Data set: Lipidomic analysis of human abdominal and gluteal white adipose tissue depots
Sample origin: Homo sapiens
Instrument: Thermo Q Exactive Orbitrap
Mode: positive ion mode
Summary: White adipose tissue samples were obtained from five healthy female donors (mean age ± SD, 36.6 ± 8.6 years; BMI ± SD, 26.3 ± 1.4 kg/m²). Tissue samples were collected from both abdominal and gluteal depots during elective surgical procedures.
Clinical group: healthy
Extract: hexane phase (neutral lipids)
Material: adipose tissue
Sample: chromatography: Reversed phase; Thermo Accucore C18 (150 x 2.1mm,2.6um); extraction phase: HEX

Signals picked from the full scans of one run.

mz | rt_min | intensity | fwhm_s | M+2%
330.2644 | 23.17 | 1.8e5 | 50 | -
257.1907 | 23.17 | 1.2e5 | 24 | -
395.3646 | 23.21 | 9.9e5 | 648 | -
874.8257 | 23.21 | 9.5e5 | 32 | -
300.2905 | 23.21 | 2.8e5 | 582 | -
311.2584 | 23.21 | 1.6e5 | 53 | -
819.7822 | 23.26 | 1.4e6 | 16 | 25
950.8252 | 23.26 | 6.4e5 | 26 | -
549.4891 | 23.26 | 4.3e5 | 90 | -
565.5212 | 23.26 | 4.1e5 | 13 | -
834.7571 | 23.26 | 3.4e5 | 311 | -
619.5678 | 23.26 | 3.3e5 | 32 | -
900.8392 | 23.26 | 2.3e5 | 10 | -
558.5112 | 23.26 | 1.4e5 | 18 | -
537.5250 | 23.30 | 1.6e6 | 29 | -
979.8111 | 23.30 | 1.2e6 | 16 | 27
949.8209 | 23.30 | 6.3e5 | 29 | -
526.4329 | 23.30 | 5.4e5 | 593 | -
1031.8242 | 23.30 | 5.1e5 | 16 | -
268.2123 | 23.30 | 1.8e5 | 95 | -
1010.9132 | 23.34 | 1.3e6 | 24 | 34
965.7779 | 23.34 | 7.9e5 | 13 | -
488.3962 | 23.34 | 6.5e5 | 590 | -
482.4067 | 23.34 | 5.7e5 | 593 | -
591.5361 | 23.34 | 5.4e5 | 16 | -
593.5515 | 23.34 | 4.9e5 | 32 | -
887.7479 | 23.34 | 3.9e5 | 32 | -
863.7913 | 23.34 | 3.8e5 | 161 | -
728.5176 | 23.34 | 2.5e5 | 161 | -
869.7582 | 23.39 | 1.5e6 | 13 | -
565.5550 | 23.39 | 3.9e5 | 16 | -
566.5599 | 23.39 | 2.5e5 | 11 | -
927.8209 | 23.39 | 2.4e5 | 34 | -
304.1549 | 23.39 | 1.6e5 | 29 | -
531.4095 | 23.39 | 1.5e5 | 24 | -
796.7402 | 23.43 | 6.1e5 | 391 | -
544.4590 | 23.43 | 4.5e5 | 598 | -
659.5997 | 23.43 | 2.2e5 | 16 | -
681.4862 | 23.43 | 1.6e5 | 27 | -
313.0976 | 23.43 | 1.5e5 | 32 | -
